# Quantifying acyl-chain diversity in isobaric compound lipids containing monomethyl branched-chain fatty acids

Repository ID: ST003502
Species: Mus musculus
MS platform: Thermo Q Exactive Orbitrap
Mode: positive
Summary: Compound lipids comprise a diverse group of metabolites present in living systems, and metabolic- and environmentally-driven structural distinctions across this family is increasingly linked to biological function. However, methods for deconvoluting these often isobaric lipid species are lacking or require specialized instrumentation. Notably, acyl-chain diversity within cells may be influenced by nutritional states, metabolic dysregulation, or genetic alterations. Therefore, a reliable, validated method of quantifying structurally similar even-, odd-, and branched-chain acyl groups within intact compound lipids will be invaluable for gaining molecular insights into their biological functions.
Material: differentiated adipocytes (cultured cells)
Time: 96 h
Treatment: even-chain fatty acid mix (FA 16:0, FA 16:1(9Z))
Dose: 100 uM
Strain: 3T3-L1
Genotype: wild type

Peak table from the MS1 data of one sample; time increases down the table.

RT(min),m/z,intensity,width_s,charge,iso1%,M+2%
20.35,1456.0731,4.7e5,6,1,83,-
20.35,1562.1124,3.5e5,5,1,92,-
20.35,1558.0808,3.5e5,5,1,92,-
20.37,790.5344,3.0e6,8,1,45,-
20.37,809.6514,1.1e6,10,1,50,16
20.37,862.6306,6.4e5,6,1,59,-
20.37,1516.1310,3.6e5,9,1,102,-
20.38,733.6212,3.8e6,6,1,50,13
20.38,822.6353,7.7e5,8,1,53,-
20.38,760.5253,3.4e5,5,1,53,-
20.40,836.6151,3.1e6,7,1,54,-
20.40,764.5584,1.6e6,6,1,46,-
20.40,816.5511,4.3e5,7,1,37,-
20.41,772.5708,3.2e5,10,-,-,-
20.43,822.5969,4.5e5,10,1,43,-
20.44,740.5550,1.7e6,9,-,-,-
20.44,535.4715,1.6e6,6,1,36,-
20.44,750.5569,1.0e6,11,-,-,-
20.44,1522.1800,8.8e5,4,1,83,32
20.44,1518.1842,8.5e5,6,1,89,-
20.44,1542.1482,8.1e5,7,1,89,49
20.44,605.5497,8.1e5,9,1,40,-
20.46,1548.1951,3.5e6,6,1,96,49
20.46,570.5086,2.6e6,6,1,42,6
20.46,575.4639,1.0e6,8,1,43,9
20.46,1492.1693,1.0e6,6,1,104,48
20.46,299.2574,8.5e5,7,1,22,-
20.46,820.6187,6.5e5,11,1,55,-
20.46,1586.2094,6.1e5,6,1,97,63
20.46,814.5632,4.1e5,9,1,39,-
20.46,1294.3640,3.9e5,6,1,112,-
20.46,553.4826,3.6e5,5,1,33,-
20.46,864.5704,3.6e5,6,1,53,-
20.46,646.5401,3.4e5,5,1,37,-
20.47,311.2574,1.5e6,7,1,17,-
20.47,766.5726,1.3e6,9,1,48,-
20.47,834.5966,1.1e6,9,1,59,-
20.47,782.5677,1.1e6,9,1,57,-
20.47,812.5539,1.0e6,7,1,48,-
20.47,792.5879,5.0e5,8,1,41,-
